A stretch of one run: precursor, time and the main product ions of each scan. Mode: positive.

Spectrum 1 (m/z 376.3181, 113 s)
376.3131 | 100; 182.1918 | 7; 257.9724 | 7; 256.9662 | 5; 339.7719 | 5; 274.9585 | 4; 259.1684 | 4; 123.1155 | 4; 135.1171 | 4; 316.1995 | 3; 209.1302 | 3; 95.0964 | 2; 359.2492 | 2; 359.3054 | 2

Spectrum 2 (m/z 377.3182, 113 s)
256.9625 | 100; 377.3167 | 53; 274.9751 | 31; 316.9919 | 6; 317.0187 | 4; 123.1182 | 4; 172.9413 | 4; 274.9970 | 4; 292.9880 | 4; 59.0623 | 3; 196.9211 | 3; 257.0054 | 3; 98.9765 | 3; 335.0285 | 2

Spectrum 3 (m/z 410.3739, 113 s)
149.0226 | 100; 167.0349 | 30; 393.2271 | 28; 374.3017 | 26; 59.0630 | 20; 279.1605 | 17; 261.1401 | 17; 375.2385 | 15; 121.0258 | 14; 115.0776 | 11; 410.3782 | 11; 113.1319 | 10; 393.3191 | 10; 307.1943 | 9

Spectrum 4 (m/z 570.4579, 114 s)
570.4534 | 100; 512.3561 | 51; 371.2227 | 27; 511.3557 | 18; 553.4219 | 12; 376.3098 | 7; 184.0725 | 6; 177.1149 | 6; 133.0839 | 6; 89.0619 | 6; 195.0371 | 5; 494.3781 | 4; 385.2744 | 4; 540.3141 | 3

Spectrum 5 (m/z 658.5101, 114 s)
658.5076 | 100; 459.2772 | 21; 451.2144 | 11; 133.0855 | 6; 641.4813 | 5; 177.1102 | 4; 641.4526 | 3; 89.0616 | 3; 597.2123 | 3

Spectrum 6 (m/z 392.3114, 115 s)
392.3116 | 100; 271.9363 | 37; 276.1916 | 27; 149.0241 | 16; 289.9523 | 16; 307.9542 | 10; 81.0196 | 8; 98.9735 | 7; 150.0263 | 7; 57.0720 | 6; 304.2258 | 5; 164.1193 | 4; 113.0599 | 3; 236.1570 | 2

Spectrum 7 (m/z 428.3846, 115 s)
428.3829 | 100; 59.0639 | 40; 309.2921 | 10; 271.1557 | 10; 411.3219 | 7; 393.3695 | 6; 279.7957 | 5; 307.9704 | 4; 369.1267 | 3; 309.2719 | 3; 89.0612 | 1

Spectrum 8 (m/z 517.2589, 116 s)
517.2557 | 100; 119.0865 | 58; 327.2866 | 26; 376.9210 | 18; 184.0672 | 14; 456.9352 | 10; 91.0527 | 9; 499.3004 | 8; 184.0730 | 6; 458.2892 | 5; 124.9961 | 3; 119.0520 | 3

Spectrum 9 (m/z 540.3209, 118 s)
540.3181 | 100; 523.1207 | 14; 104.1050 | 11; 327.1942 | 8; 133.0872 | 7; 532.3640 | 7; 489.2299 | 7; 433.2016 | 7; 195.0352 | 4; 532.3428 | 4; 473.2686 | 3; 104.1152 | 3; 374.9769 | 3; 309.2124 | 3

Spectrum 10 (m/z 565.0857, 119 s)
371.0538 | 100; 195.0365 | 26; 329.0045 | 16; 565.0786 | 12; 310.9966 | 7; 268.9485 | 3; 353.0437 | 3

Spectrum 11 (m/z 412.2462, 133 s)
217.0173 | 100; 218.0211 | 94; 371.2191 | 42; 59.0624 | 20; 311.1724 | 17; 412.2424 | 14; 352.0394 | 7; 389.2333 | 7; 395.1706 | 7; 310.1683 | 7; 250.9952 | 7; 352.2018 | 6; 293.0063 | 6; 329.1794 | 6

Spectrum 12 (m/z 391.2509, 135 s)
167.0005 | 100; 148.9902 | 89; 149.0231 | 60; 279.1300 | 24; 197.0409 | 15; 195.0362 | 14; 373.0636 | 11; 59.0630 | 10; 130.9839 | 9; 57.0721 | 8; 279.1652 | 7; 196.0349 | 7; 167.0343 | 7; 71.0878 | 6

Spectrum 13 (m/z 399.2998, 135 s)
279.2152 | 100; 299.1598 | 84; 339.2395 | 62; 297.2246 | 55; 199.0726 | 44; 357.2378 | 25; 357.2541 | 23; 201.0436 | 22; 357.2808 | 22; 375.2610 | 21; 297.2448 | 21; 321.2195 | 20; 317.1679 | 16; 316.2021 | 16

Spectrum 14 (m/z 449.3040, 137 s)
449.3042 | 100; 59.0629 | 44; 295.1882 | 17; 376.3257 | 14; 123.1193 | 9; 391.3618 | 9; 313.2072 | 7; 195.0397 | 6; 217.0227 | 6; 348.3241 | 4; 254.9996 | 3; 255.0965 | 3; 432.3158 | 2; 346.3094 | 2

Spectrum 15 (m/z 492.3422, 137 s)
492.3419 | 100; 363.1725 | 11; 475.2970 | 11; 419.2334 | 6; 433.2714 | 5; 307.1088 | 4; 251.0471 | 3; 163.0158 | 2; 86.0980 | 2; 195.0359 | 1; 434.2694 | 1; 125.0007 | 1; 281.0549 | 1; 297.2729 | 1

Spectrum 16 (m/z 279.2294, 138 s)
98.9761 | 100; 149.0237 | 66; 201.0459 | 61; 158.9960 | 52; 159.0323 | 34; 219.0534 | 18; 177.0066 | 16; 279.2294 | 13; 177.0425 | 9; 173.0494 | 8; 219.0177 | 7; 219.0880 | 6; 116.9883 | 5; 218.9357 | 5

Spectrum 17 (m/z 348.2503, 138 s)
348.2507 | 100; 113.0609 | 13; 330.9981 | 9; 331.2831 | 4; 313.2659 | 4; 98.9860 | 3; 119.0854 | 2; 57.0750 | 1

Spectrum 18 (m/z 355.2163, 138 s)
295.1938 | 100; 313.2054 | 49; 355.2146 | 14; 331.2128 | 3

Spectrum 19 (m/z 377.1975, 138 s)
377.1989 | 100; 256.9656 | 33; 317.1875 | 15; 274.9778 | 14; 313.2012 | 11; 295.1997 | 8; 340.7715 | 7; 319.1548 | 4; 317.2127 | 4; 214.9604 | 3; 123.1117 | 3; 59.0643 | 2; 157.0242 | 2; 317.1660 | 2

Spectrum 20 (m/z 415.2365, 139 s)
295.1940 | 100; 313.2054 | 43; 355.2130 | 13; 331.2155 | 4; 217.0171 | 3; 373.2304 | 3; 373.2614 | 2

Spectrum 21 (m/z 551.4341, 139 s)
295.1939 | 100; 551.4330 | 63; 313.2064 | 40; 491.2255 | 13; 331.2114 | 11; 217.0211 | 4; 313.2382 | 3; 509.2348 | 3; 491.2628 | 3

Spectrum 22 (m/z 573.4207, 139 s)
573.4153 | 100; 453.1807 | 84; 471.1937 | 49; 513.2006 | 14; 195.0330 | 11; 316.9977 | 4; 513.1063 | 3; 513.2212 | 3; 256.9455 | 2; 256.9692 | 2; 317.1736 | 2

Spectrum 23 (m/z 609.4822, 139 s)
489.2219 | 100; 507.2309 | 26; 549.2487 | 22; 415.2099 | 20; 232.9834 | 15; 250.9903 | 10; 293.0029 | 6; 311.0135 | 6; 295.1938 | 4; 313.2005 | 4; 292.9869 | 3; 567.2510 | 2; 549.1755 | 2; 471.1956 | 2

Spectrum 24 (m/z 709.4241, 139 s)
649.3979 | 100; 587.1743 | 10; 453.1861 | 9; 667.4214 | 8; 393.1284 | 4; 471.2002 | 3

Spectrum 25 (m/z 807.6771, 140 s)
551.4358 | 100; 295.1909 | 62; 807.6779 | 48; 313.2060 | 46; 569.4368 | 27; 747.3796 | 20; 490.2198 | 17; 769.6635 | 17; 747.3389 | 10; 749.4255 | 7; 331.2214 | 7; 491.2190 | 3

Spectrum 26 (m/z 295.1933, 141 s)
295.1944 | 100; 237.0835 | 26; 195.0354 | 20; 116.9688 | 13; 56.9680 | 4; 278.1808 | 3; 158.0491 | 3; 199.0340 | 2; 225.1101 | 2; 221.1237 | 2; 71.9535 | 2; 211.9305 | 2; 201.0431 | 2; 196.0359 | 1

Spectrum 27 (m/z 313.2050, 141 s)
295.1956 | 100; 149.0245 | 72; 91.0554 | 48; 313.2060 | 48; 205.0826 | 15; 271.2258 | 6; 65.0425 | 3

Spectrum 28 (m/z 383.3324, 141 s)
383.3303 | 100; 324.3249 | 16; 301.2103 | 12; 59.0619 | 4; 346.7712 | 4; 322.9998 | 3; 217.0149 | 3; 157.0986 | 3; 325.2864 | 2; 365.3115 | 2; 348.2840 | 2; 104.9952 | 2; 218.9722 | 2; 365.3318 | 2

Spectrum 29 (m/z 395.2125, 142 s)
201.0463 | 100; 313.1667 | 76; 140.9884 | 19; 377.2110 | 18; 158.9943 | 16; 232.9828 | 14; 377.3255 | 13; 377.1886 | 13; 314.9969 | 12; 219.0535 | 7; 195.0649 | 6; 170.9916 | 6; 159.0004 | 6; 98.9391 | 2

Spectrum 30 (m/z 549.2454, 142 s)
489.2236 | 100; 232.9829 | 45; 471.1144 | 41; 119.0851 | 17; 507.2518 | 16; 507.2242 | 15; 353.0265 | 14; 250.9978 | 13; 195.0340 | 13; 293.0003 | 12; 431.0714 | 9; 532.2679 | 8; 453.1768 | 8; 429.0187 | 8

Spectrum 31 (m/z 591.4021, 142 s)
533.3511 | 100; 591.3994 | 37; 445.0061 | 14; 59.0620 | 13; 489.1364 | 10; 427.0084 | 5; 531.1551 | 3; 397.2209 | 2; 395.2179 | 2

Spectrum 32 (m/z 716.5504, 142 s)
656.4203 | 100; 699.5443 | 32; 699.5139 | 17; 177.1115 | 8; 301.2130 | 6; 133.0848 | 5; 85.1029 | 4

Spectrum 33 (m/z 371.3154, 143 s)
195.0358 | 100; 371.3121 | 58; 116.9674 | 52; 59.0632 | 50; 329.0118 | 38; 311.0075 | 30; 123.1190 | 10; 293.0122 | 8; 355.0913 | 8; 268.9525 | 7; 336.3034 | 6; 210.9054 | 5; 114.9493 | 5; 81.0719 | 4

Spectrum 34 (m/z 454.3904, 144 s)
454.3837 | 100; 149.0250 | 26; 419.3411 | 19

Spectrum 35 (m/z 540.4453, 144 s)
540.4427 | 100; 327.1980 | 52; 89.0602 | 16; 133.0848 | 14; 523.4255 | 10; 177.1078 | 9; 372.9670 | 5; 523.4068 | 5; 221.1404 | 4; 480.1915 | 3; 59.0621 | 2

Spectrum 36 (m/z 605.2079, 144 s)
605.2095 | 100; 217.0175 | 41; 411.0460 | 26; 59.0621 | 12; 482.9014 | 3; 411.2608 | 2; 235.0283 | 1

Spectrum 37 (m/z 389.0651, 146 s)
195.0353 | 100; 116.9680 | 31; 371.0540 | 20; 389.0596 | 7; 134.9784 | 5; 329.0041 | 3; 152.9892 | 3

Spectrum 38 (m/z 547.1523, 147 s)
429.0763 | 100; 487.2800 | 93; 469.1098 | 74; 487.0425 | 60; 445.0323 | 43; 488.3062 | 36; 445.0072 | 34; 390.8293 | 32; 351.0417 | 31; 342.9257 | 23; 324.9024 | 22; 547.1512 | 19; 195.0313 | 11; 503.1167 | 9

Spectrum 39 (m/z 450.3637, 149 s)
195.0351 | 100; 450.3649 | 47; 59.0629 | 35; 116.9669 | 11; 433.2128 | 7; 141.1282 | 5; 134.9850 | 4; 196.0439 | 3; 367.3531 | 3

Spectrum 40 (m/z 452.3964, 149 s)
452.3900 | 100; 239.1483 | 80; 435.3633 | 44; 258.2790 | 20; 133.0846 | 18; 89.0608 | 14; 271.9398 | 12; 59.0633 | 10; 327.2076 | 10; 149.0248 | 9; 151.0977 | 7; 287.9758 | 5; 69.0457 | 5; 195.0394 | 4

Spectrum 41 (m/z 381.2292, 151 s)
321.2090 | 100; 381.2286 | 26; 339.2258 | 25; 239.0020 | 11; 260.9808 | 8; 172.9421 | 8; 260.9526 | 7; 320.9972 | 6; 278.9635 | 6; 232.9637 | 5; 261.0269 | 5; 298.9510 | 5; 278.9911 | 5; 240.9859 | 4

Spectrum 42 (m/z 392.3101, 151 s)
336.3227 | 100; 392.3078 | 87; 319.3068 | 47; 271.9384 | 41; 301.2856 | 24; 374.2881 | 22; 357.0689 | 18; 123.1156 | 17; 354.3315 | 15; 95.0895 | 15; 375.3179 | 12; 149.0224 | 12; 279.1781 | 11; 289.9421 | 8

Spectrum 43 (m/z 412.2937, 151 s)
376.3161 | 100; 412.2934 | 67; 217.0183 | 32; 218.0227 | 18; 59.0623 | 16; 352.0399 | 7; 250.9958 | 6; 311.0161 | 5; 329.9672 | 4; 353.9279 | 3

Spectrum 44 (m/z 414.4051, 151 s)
376.3197 | 100; 354.2283 | 31; 414.4004 | 22; 232.9846 | 19; 414.4091 | 19; 397.3073 | 19; 59.0607 | 18; 293.0030 | 15; 353.9363 | 13; 59.0683 | 12; 354.0367 | 12; 233.9910 | 9; 312.0205 | 8; 251.9958 | 7

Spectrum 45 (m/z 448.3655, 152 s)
448.3656 | 100; 59.0630 | 56; 195.0367 | 21; 196.0406 | 14; 372.0535 | 6; 254.0903 | 6; 199.1652 | 5; 116.9658 | 4; 196.0579 | 3; 375.2987 | 3; 253.0870 | 3; 59.0907 | 3; 388.2438 | 2; 413.2844 | 2

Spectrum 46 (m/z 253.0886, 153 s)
195.0354 | 100; 116.9679 | 68; 59.0631 | 44; 253.0875 | 11; 134.9774 | 7; 114.9526 | 4; 88.9374 | 3; 152.9882 | 3

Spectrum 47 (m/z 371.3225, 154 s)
195.0357 | 100; 59.0631 | 69; 116.9679 | 37; 353.0468 | 26; 310.9882 | 25; 329.0097 | 24; 354.3321 | 23; 123.1193 | 19; 268.9475 | 17; 311.0056 | 11; 293.0020 | 7; 129.0559 | 6; 195.0560 | 6; 101.0764 | 5

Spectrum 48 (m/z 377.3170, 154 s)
256.9634 | 100; 377.3170 | 87; 274.9745 | 37; 123.1158 | 12; 317.0191 | 8; 195.0314 | 7; 98.9752 | 5; 340.7704 | 5; 196.9113 | 4; 335.0450 | 4; 214.9528 | 3; 271.2109 | 3; 336.1841 | 2

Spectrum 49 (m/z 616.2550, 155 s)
557.1837 | 100; 599.2366 | 51; 479.1407 | 12; 226.9854 | 12; 439.1135 | 9; 361.0457 | 5; 459.2041 | 5; 395.2255 | 4; 341.1246 | 3; 321.0363 | 3

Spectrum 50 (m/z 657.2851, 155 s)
657.2899 | 100; 640.3164 | 33; 639.3017 | 14; 59.0637 | 11; 584.2568 | 10; 527.1791 | 8; 583.2473 | 5; 510.9785 | 5; 581.2329 | 4; 550.9540 | 4; 534.8967 | 4; 528.2068 | 4; 412.7997 | 3; 550.9324 | 2

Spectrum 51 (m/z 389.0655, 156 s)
195.0358 | 100; 116.9678 | 30; 371.0529 | 21; 389.0642 | 7; 134.9775 | 5; 152.9873 | 2

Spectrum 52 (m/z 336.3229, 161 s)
336.3237 | 100; 276.0140 | 45; 301.2793 | 35; 147.1143 | 28; 119.0883 | 28; 227.0513 | 20; 133.0987 | 16; 55.0550 | 15; 319.2609 | 12; 97.0990 | 10; 83.0842 | 9; 151.0370 | 8; 83.0502 | 6; 58.0635 | 5

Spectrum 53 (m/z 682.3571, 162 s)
682.3583 | 100; 581.2280 | 7; 637.3159 | 6; 581.2509 | 3; 525.2004 | 2

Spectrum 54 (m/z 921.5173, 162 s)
285.2209 | 100; 921.5200 | 36; 161.0952 | 16; 175.1498 | 9; 267.2122 | 7; 193.1576 | 5; 904.3868 | 4; 904.3560 | 3; 835.3367 | 3; 185.1311 | 2; 133.0991 | 2; 637.3163 | 2

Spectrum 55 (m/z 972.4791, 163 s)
637.3026 | 100; 654.3314 | 25; 972.4832 | 19; 581.2361 | 13; 581.2642 | 3

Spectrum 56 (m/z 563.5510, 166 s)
392.2538 | 100; 282.2780 | 52; 308.1966 | 35; 374.2412 | 27; 546.4242 | 25; 563.5438 | 14; 528.4178 | 6; 369.2965 | 5; 247.2411 | 5; 265.2518 | 5; 279.0938 | 5; 308.2654 | 4; 224.1402 | 3; 503.2309 | 3

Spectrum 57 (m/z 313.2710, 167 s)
149.0225 | 100; 91.0548 | 86; 205.0850 | 30; 313.2715 | 26; 253.2167 | 8; 239.0719 | 7; 296.2048 | 7; 235.2039 | 6; 207.2112 | 4; 59.0628 | 4; 57.0721 | 3; 65.0406 | 3; 121.0281 | 3; 119.0888 | 3

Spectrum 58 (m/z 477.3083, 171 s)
477.3077 | 100; 59.0637 | 38; 195.0355 | 15; 416.9423 | 13; 416.9795 | 12; 123.1192 | 8; 336.9681 | 8; 404.3498 | 6; 350.9868 | 4; 116.9687 | 4; 354.9812 | 4; 262.9839 | 3; 196.0400 | 3; 334.2701 | 3

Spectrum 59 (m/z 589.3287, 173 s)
589.3220 | 100; 59.0623 | 29; 195.0359 | 12; 395.0681 | 9; 468.9489 | 7; 529.0213 | 5; 395.0839 | 4; 378.9953 | 4; 527.2650 | 3; 444.9188 | 3; 402.8629 | 3; 468.9356 | 2; 448.8705 | 2

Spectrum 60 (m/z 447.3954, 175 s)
447.3934 | 100; 195.0355 | 74; 253.0899 | 40; 374.3057 | 25; 371.0493 | 16; 389.0704 | 13; 308.2580 | 12; 59.0630 | 11; 116.9685 | 10; 298.9695 | 9; 342.9659 | 7; 280.9592 | 6; 152.9875 | 5; 385.0285 | 4

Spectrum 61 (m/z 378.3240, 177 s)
378.3235 | 100; 123.1167 | 15; 256.9642 | 5; 81.0711 | 3; 341.7767 | 3; 257.9773 | 3; 279.0842 | 2; 216.9568 | 2; 257.9616 | 2; 275.9749 | 2; 292.7398 | 1; 69.0717 | 1; 376.3394 | 1; 340.6970 | 1

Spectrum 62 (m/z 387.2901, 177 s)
327.0809 | 100; 387.2909 | 97; 159.1208 | 42; 269.2319 | 30; 369.3251 | 21; 195.0336 | 20; 59.0641 | 20; 282.9457 | 19; 282.9814 | 19; 259.0880 | 18; 119.0908 | 16; 195.0462 | 15; 369.0688 | 14; 133.0978 | 13

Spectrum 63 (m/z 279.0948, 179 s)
98.9758 | 100; 279.0932 | 82; 158.9963 | 62; 201.0465 | 44; 159.0325 | 27; 149.0229 | 23; 177.0077 | 16; 219.0531 | 16; 219.0188 | 9; 177.0449 | 8; 116.9877 | 6; 173.0495 | 6; 219.0907 | 5; 237.0658 | 3

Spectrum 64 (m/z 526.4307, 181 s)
526.4278 | 100; 327.1986 | 30; 517.8890 | 16; 509.4047 | 13; 177.1104 | 10; 133.0852 | 10; 89.0609 | 7; 423.9504 | 5; 463.9327 | 3; 221.1407 | 3; 59.0636 | 3; 465.9671 | 2; 382.9569 | 2; 195.0412 | 1

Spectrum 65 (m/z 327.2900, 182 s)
215.0248 | 100; 153.0699 | 57; 251.0022 | 55; 228.0945 | 44; 168.0532 | 42; 98.9859 | 34; 310.3025 | 32; 152.0623 | 31; 174.9954 | 30; 251.0372 | 26; 229.0972 | 25; 251.0487 | 24; 233.0392 | 24; 204.9411 | 23

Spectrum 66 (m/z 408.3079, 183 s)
250.1772 | 100; 408.3091 | 71; 221.1747 | 68; 266.1717 | 30; 406.2911 | 26; 362.3033 | 20; 81.0199 | 14; 178.1206 | 10; 164.1024 | 8; 206.1503 | 7; 222.1822 | 6; 248.1602 | 6; 220.1661 | 5; 249.1697 | 5

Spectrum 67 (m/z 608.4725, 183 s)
309.2787 | 100; 608.4728 | 89; 591.4541 | 22; 591.4342 | 21; 591.3560 | 9; 548.3096 | 8; 195.0530 | 6; 177.1073 | 5; 591.3320 | 5; 125.0946 | 3; 591.4899 | 2

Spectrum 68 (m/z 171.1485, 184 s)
171.1512 | 100; 72.0502 | 41; 128.0661 | 18; 89.0717 | 15; 55.0556 | 12; 55.0639 | 4

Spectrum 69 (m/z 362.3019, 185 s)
327.2896 | 100; 345.2950 | 71; 362.3026 | 55; 327.2115 | 32; 241.9899 | 17; 95.0872 | 7; 172.9440 | 6; 164.0812 | 6; 98.9751 | 4

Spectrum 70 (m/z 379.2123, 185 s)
214.9491 | 100; 123.1159 | 69; 258.9669 | 57; 172.9403 | 51; 149.0229 | 50; 256.9654 | 50; 275.0218 | 39; 217.0155 | 37; 318.9785 | 35; 232.9641 | 33; 257.0010 | 31; 124.1154 | 26; 342.2814 | 14; 81.0709 | 14

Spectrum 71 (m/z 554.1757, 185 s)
371.1009 | 100; 355.0713 | 74; 223.0634 | 26; 281.0508 | 20; 267.0001 | 18; 554.1764 | 18; 207.0331 | 7; 519.1378 | 7; 297.0821 | 6; 537.1495 | 6; 299.0629 | 5; 285.0085 | 5; 225.0424 | 4; 268.9792 | 4

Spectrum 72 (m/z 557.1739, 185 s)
374.0996 | 100; 372.1041 | 60; 373.0973 | 58; 358.0670 | 54; 357.0680 | 51; 557.1774 | 41; 356.0717 | 33; 225.0591 | 26; 224.0653 | 23; 269.0018 | 16; 540.1298 | 15; 282.0510 | 15; 210.0252 | 14; 284.0521 | 14

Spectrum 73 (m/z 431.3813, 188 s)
237.0833 | 100; 195.0356 | 48; 116.9680 | 11; 371.2167 | 3

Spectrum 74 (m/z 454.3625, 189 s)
149.0241 | 100; 69.0451 | 39; 437.2431 | 26; 141.0909 | 24; 250.9856 | 19; 71.0866 | 10; 437.3759 | 9; 59.0679 | 6; 59.0618 | 5

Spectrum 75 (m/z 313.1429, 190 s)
149.0235 | 100; 91.0562 | 71; 205.0842 | 29; 313.1460 | 28; 239.0647 | 13; 119.0920 | 7; 118.0830 | 6; 65.0409 | 6; 192.9164 | 4; 205.1047 | 3; 193.1959 | 3

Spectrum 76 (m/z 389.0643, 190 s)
195.0357 | 100; 116.9678 | 32; 371.0537 | 18; 389.0645 | 7; 134.9790 | 4; 152.9890 | 3

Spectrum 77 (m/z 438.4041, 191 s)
239.1483 | 100; 421.3460 | 45; 438.4081 | 27; 133.0853 | 16; 89.0598 | 12; 59.0631 | 10; 403.2550 | 10; 195.0384 | 8; 256.9649 | 6; 232.9829 | 6; 149.0213 | 6; 177.1091 | 5; 403.3599 | 5; 421.3718 | 4

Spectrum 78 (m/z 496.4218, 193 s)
496.4183 | 100; 283.1762 | 57; 481.2644 | 31; 479.3908 | 19; 133.0854 | 19; 334.1946 | 18; 347.1917 | 11; 436.1982 | 9; 183.9509 | 9; 89.0628 | 9; 217.0180 | 8; 481.2894 | 8; 177.1104 | 8; 479.4270 | 7

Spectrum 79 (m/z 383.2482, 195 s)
323.2249 | 100; 341.2362 | 39; 383.2527 | 16; 359.2453 | 4

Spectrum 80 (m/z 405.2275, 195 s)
405.2257 | 100; 237.2269 | 17; 323.2296 | 13; 123.1174 | 10; 148.1396 | 7; 59.0616 | 4; 347.1879 | 3; 345.2106 | 3

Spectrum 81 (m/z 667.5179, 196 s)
667.5157 | 100; 607.4959 | 34; 323.2229 | 33; 309.2098 | 17; 341.2337 | 14; 327.2225 | 10; 383.2381 | 5; 625.4888 | 4; 383.2539 | 3; 649.5050 | 3; 322.1825 | 1; 625.5206 | 1

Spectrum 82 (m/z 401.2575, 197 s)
323.2264 | 100; 289.0661 | 83; 341.2372 | 69; 401.2523 | 63; 341.0875 | 52; 343.1862 | 50; 383.3432 | 24; 323.2069 | 22; 383.2361 | 16

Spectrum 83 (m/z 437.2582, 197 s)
59.0632 | 100; 396.2516 | 85; 256.9599 | 77; 338.2018 | 59; 256.9792 | 51

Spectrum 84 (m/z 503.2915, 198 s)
323.2257 | 100; 443.2666 | 52; 383.2504 | 42; 341.2379 | 40; 309.2102 | 26; 327.2173 | 14; 401.2568 | 12; 461.2814 | 7; 359.2536 | 4; 365.2385 | 3; 158.9926 | 3; 443.1985 | 2

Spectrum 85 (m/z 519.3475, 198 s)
195.0329 | 100; 519.3469 | 47; 461.3005 | 33; 235.0798 | 31; 461.2819 | 26; 339.2086 | 19; 116.9676 | 19; 323.2285 | 19; 507.6783 | 16; 325.2781 | 12; 59.0624 | 11; 399.2321 | 7

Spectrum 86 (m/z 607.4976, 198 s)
607.4949 | 100; 323.2229 | 97; 341.2370 | 50; 487.2409 | 26; 473.2160 | 20; 547.2526 | 18; 262.9745 | 10; 413.0497 | 9; 413.1550 | 9; 413.2734 | 9; 565.2583 | 7; 547.2269 | 7; 547.2742 | 7; 545.2391 | 7

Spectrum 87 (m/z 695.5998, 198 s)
351.3072 | 100; 411.0455 | 77; 217.0171 | 73; 635.3459 | 17; 635.3207 | 9; 695.5945 | 7; 369.3252 | 6

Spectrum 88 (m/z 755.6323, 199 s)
755.6405 | 100; 411.0452 | 24; 217.0148 | 21; 411.2472 | 17; 738.6149 | 11; 695.5165 | 6; 471.2680 | 4; 695.4651 | 3; 669.4769 | 3; 737.4969 | 2; 635.4897 | 2; 394.2271 | 2; 329.2571 | 1

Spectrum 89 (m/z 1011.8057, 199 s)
667.5176 | 100; 1011.8088 | 96; 951.7045 | 26; 667.5424 | 23; 951.8082 | 16; 727.5123 | 12; 951.7856 | 7; 668.5315 | 3; 327.2142 | 2; 327.2295 | 2

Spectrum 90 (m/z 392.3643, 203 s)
59.0626 | 100; 123.1179 | 14; 271.9382 | 12; 149.0241 | 11; 150.0269 | 9; 289.9453 | 6; 234.1961 | 6; 332.3049 | 6; 234.2075 | 5; 122.0363 | 4; 357.0792 | 4; 271.0840 | 3; 124.1345 | 2; 113.0546 | 2

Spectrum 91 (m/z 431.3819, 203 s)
237.0810 | 100; 195.0355 | 67; 116.9695 | 20; 177.0185 | 3; 134.9790 | 2; 431.3765 | 2

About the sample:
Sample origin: Mus musculus
Sample: method: positive ion mode; health: control; material: Retina; genotype: db/m control
Project: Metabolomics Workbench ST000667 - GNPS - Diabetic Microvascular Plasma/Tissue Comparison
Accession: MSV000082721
